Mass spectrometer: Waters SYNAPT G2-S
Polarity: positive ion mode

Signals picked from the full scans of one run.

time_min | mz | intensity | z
8.65 | 675.4521 | 1.4e4 | -
8.65 | 237.1579 | 1.3e4 | -
8.65 | 660.4230 | 1.2e4 | -
8.71 | 614.3905 | 4.6e5 | -
8.71 | 592.3775 | 4.0e5 | 2
8.71 | 709.4503 | 3.6e5 | 2
8.71 | 731.4638 | 2.6e5 | 2
8.71 | 706.9720 | 1.0e5 | 2
8.71 | 826.5243 | 1.0e5 | 2
8.71 | 558.6785 | 9.1e4 | 3
8.71 | 573.3539 | 7.1e4 | 3
8.71 | 698.4563 | 6.4e4 | -
8.71 | 603.3981 | 5.9e4 | -
8.71 | 848.5372 | 5.6e4 | 2
8.71 | 581.3827 | 4.7e4 | -
8.71 | 636.7269 | 4.4e4 | 3
8.71 | 824.5458 | 3.6e4 | -
8.71 | 651.7369 | 3.3e4 | -
8.71 | 718.4400 | 3.3e4 | 1
8.71 | 620.3982 | 2.7e4 | -
8.71 | 203.1643 | 2.6e4 | -
8.71 | 131.1068 | 1.9e4 | -
8.71 | 635.0735 | 1.9e4 | 3
8.71 | 777.5130 | 1.7e4 | -
8.71 | 837.5434 | 1.7e4 | -
8.71 | 835.5594 | 1.5e4 | -
8.71 | 700.1014 | 1.5e4 | 3
8.71 | 288.1916 | 1.4e4 | -
8.71 | 729.4527 | 1.3e4 | -
8.71 | 310.2048 | 1.3e4 | -
8.71 | 215.1448 | 9.4e3 | -
8.71 | 186.1240 | 8.9e3 | -
8.71 | 279.1800 | 8.6e3 | -
8.71 | 117.0912 | 8.2e3 | -
8.80 | 665.4243 | 4.5e5 | 2
8.80 | 570.3641 | 3.7e5 | -
8.80 | 687.4376 | 3.5e5 | 2
8.80 | 782.4975 | 1.8e5 | 2
8.80 | 684.9593 | 1.2e5 | -
8.80 | 804.5108 | 9.9e4 | 2
8.80 | 780.0175 | 6.8e4 | 2
8.80 | 607.7110 | 5.2e4 | 3
8.80 | 159.1382 | 4.1e4 | -
8.80 | 622.0517 | 4.1e4 | -
8.80 | 674.4129 | 3.6e4 | -
8.80 | 696.4254 | 3.4e4 | -
8.80 | 667.4259 | 3.1e4 | -
8.80 | 591.3797 | 2.7e4 | -
8.80 | 793.5169 | 2.6e4 | -
8.80 | 670.7495 | 2.5e4 | 3
8.80 | 685.7589 | 2.1e4 | -
8.80 | 103.0754 | 1.9e4 | -
8.80 | 266.1786 | 1.2e4 | -
8.80 | 175.1330 | 9.6e3 | -
8.80 | 337.2216 | 8.9e3 | -
8.80 | 244.1656 | 8.5e3 | -
8.86 | 643.4114 | 4.3e5 | 2
8.86 | 738.4713 | 2.6e5 | 2
8.86 | 760.4844 | 1.9e5 | 2
8.86 | 640.9331 | 1.2e5 | -
8.86 | 578.3581 | 9.4e4 | -
8.86 | 735.9929 | 8.7e4 | 2
8.86 | 749.4911 | 4.6e4 | -
8.86 | 652.3999 | 3.4e4 | -
8.86 | 656.0738 | 3.0e4 | 3
8.86 | 822.5419 | 1.9e4 | -
8.86 | 649.4194 | 1.8e4 | -
8.86 | 844.5450 | 1.7e4 | -
8.86 | 734.4564 | 1.4e4 | -
8.86 | 767.4779 | 1.3e4 | -
8.93 | 621.3982 | 3.7e5 | -
8.93 | 716.4581 | 3.0e5 | 2
8.93 | 599.3854 | 2.7e5 | 2
8.93 | 811.5182 | 1.2e5 | 2
8.93 | 713.9798 | 9.5e4 | -
8.93 | 705.4654 | 5.8e4 | -
8.93 | 612.0482 | 4.8e4 | 3
8.93 | 626.7232 | 4.4e4 | 3
8.93 | 809.0386 | 4.3e4 | -
8.93 | 725.4520 | 4.1e4 | -
8.93 | 641.3993 | 4.0e4 | 3
8.93 | 630.3873 | 2.8e4 | -
8.93 | 718.4585 | 2.1e4 | -
8.93 | 690.0955 | 1.8e4 | 3
8.93 | 704.7726 | 1.5e4 | -
8.93 | 115.1119 | 8.9e3 | -
9.01 | 672.4321 | 3.3e5 | 2
9.01 | 694.4450 | 2.5e5 | -
9.01 | 767.4921 | 1.7e5 | 2
9.01 | 789.5053 | 1.2e5 | -
9.01 | 669.9539 | 1.0e5 | -
9.01 | 519.3239 | 5.6e4 | -
9.01 | 597.3738 | 4.8e4 | -
9.01 | 680.9210 | 4.5e4 | 2
9.01 | 660.7458 | 2.9e4 | 3
9.01 | 769.4915 | 2.9e4 | -
9.01 | 778.5153 | 2.6e4 | 1
9.01 | 675.4198 | 2.5e4 | -
9.01 | 798.4922 | 2.4e4 | -
9.01 | 668.4223 | 1.7e4 | -
9.07 | 650.4189 | 3.0e5 | -
9.07 | 745.4792 | 1.9e5 | 1
9.07 | 840.5393 | 6.7e4 | 2
9.07 | 658.4072 | 5.6e4 | 1
9.07 | 631.3948 | 4.1e4 | 3
9.07 | 556.3618 | 4.0e4 | -
9.07 | 754.4676 | 3.5e4 | -
9.07 | 646.0715 | 3.0e4 | 3
9.07 | 637.3920 | 3.0e4 | -
9.07 | 678.4377 | 2.3e4 | -
9.07 | 776.4780 | 2.0e4 | -
9.07 | 694.7687 | 1.6e4 | 3
9.07 | 709.7788 | 1.5e4 | -
9.07 | 762.8125 | 1.1e4 | -
9.16 | 701.4525 | 2.1e5 | 2
9.16 | 606.3925 | 1.7e5 | -
9.16 | 815.5108 | 1.5e5 | 1
9.16 | 723.9671 | 1.2e5 | -
9.16 | 796.5117 | 1.0e5 | 2
9.16 | 818.5252 | 7.3e4 | -
9.16 | 710.4391 | 3.4e4 | -
9.16 | 731.9555 | 3.2e4 | -
9.16 | 688.4281 | 2.5e4 | -
9.16 | 680.0932 | 1.7e4 | -
9.16 | 634.4115 | 1.2e4 | -
9.16 | 743.8011 | 1.2e4 | -
9.22 | 639.4058 | 6.6e5 | 1
9.22 | 771.4845 | 3.4e5 | 1
9.22 | 595.3801 | 1.9e5 | 1
9.22 | 679.4387 | 1.6e5 | -
9.22 | 774.4987 | 1.0e5 | -
9.22 | 729.4631 | 9.2e4 | -
9.22 | 662.4539 | 7.0e4 | -
9.22 | 706.4814 | 5.1e4 | -
9.22 | 763.5021 | 2.5e4 | -
9.22 | 650.7417 | 1.8e4 | 3
9.22 | 807.5296 | 1.4e4 | -
9.22 | 728.7905 | 1.1e4 | 3
9.31 | 551.3538 | 4.7e5 | -
9.31 | 730.4718 | 1.1e5 | -
9.31 | 752.4841 | 8.4e4 | -
9.31 | 825.5281 | 6.2e4 | -
9.31 | 847.5434 | 4.0e4 | -
9.31 | 760.9742 | 2.3e4 | -
9.31 | 665.9144 | 2.2e4 | -
9.31 | 684.7637 | 1.7e4 | -
9.31 | 740.4782 | 1.5e4 | -
9.31 | 733.7949 | 1.4e4 | -
9.31 | 748.1372 | 1.1e4 | -
9.37 | 708.4578 | 9.9e4 | -
9.37 | 803.5181 | 5.6e4 | -
9.37 | 133.0860 | 5.1e4 | -
9.37 | 786.4936 | 3.7e4 | -
9.37 | 695.4288 | 3.6e4 | -
9.37 | 621.3887 | 3.4e4 | -
9.37 | 748.4751 | 2.9e4 | 1
9.37 | 147.1018 | 2.9e4 | -
9.37 | 177.1122 | 2.7e4 | -
9.37 | 716.9487 | 2.6e4 | 2
9.37 | 726.4637 | 2.6e4 | -
9.37 | 751.4832 | 2.3e4 | -
9.37 | 725.4640 | 2.0e4 | -
9.37 | 670.4232 | 2.0e4 | -
9.37 | 235.1539 | 1.9e4 | -
9.37 | 736.4785 | 1.8e4 | -
9.37 | 205.1434 | 1.8e4 | -
9.37 | 829.5371 | 1.7e4 | -
9.37 | 704.4506 | 1.7e4 | -
9.37 | 249.1696 | 1.6e4 | -
9.37 | 293.1955 | 1.2e4 | -
9.37 | 796.8349 | 1.2e4 | -
9.37 | 761.4963 | 1.2e4 | -
9.44 | 686.4457 | 7.6e4 | -
9.44 | 781.5034 | 6.2e4 | -
9.44 | 697.4416 | 5.0e4 | -
9.44 | 741.4702 | 4.1e4 | -
9.44 | 713.4372 | 3.8e4 | 1
9.44 | 759.9933 | 3.7e4 | -
9.44 | 761.4766 | 3.6e4 | -
9.44 | 694.4362 | 3.5e4 | 2
9.44 | 742.4658 | 3.4e4 | -
9.44 | 737.4682 | 3.4e4 | -
9.44 | 191.1279 | 3.0e4 | -
9.44 | 689.4315 | 2.9e4 | -
9.44 | 831.5256 | 2.7e4 | -
9.44 | 698.4350 | 2.6e4 | -
9.44 | 673.4172 | 2.4e4 | -
9.44 | 832.5409 | 2.4e4 | 2
9.44 | 821.5121 | 2.4e4 | -
9.44 | 780.5027 | 2.3e4 | -
9.44 | 807.5099 | 2.3e4 | -
9.44 | 789.9950 | 2.2e4 | -
9.44 | 736.4612 | 2.0e4 | -
9.44 | 676.4199 | 1.9e4 | 1
9.44 | 767.9842 | 1.8e4 | -
9.44 | 707.4381 | 1.8e4 | -
9.44 | 794.4912 | 1.8e4 | -
9.44 | 718.7860 | 1.5e4 | 3
9.44 | 788.9999 | 1.4e4 | -
9.44 | 712.9464 | 1.4e4 | -
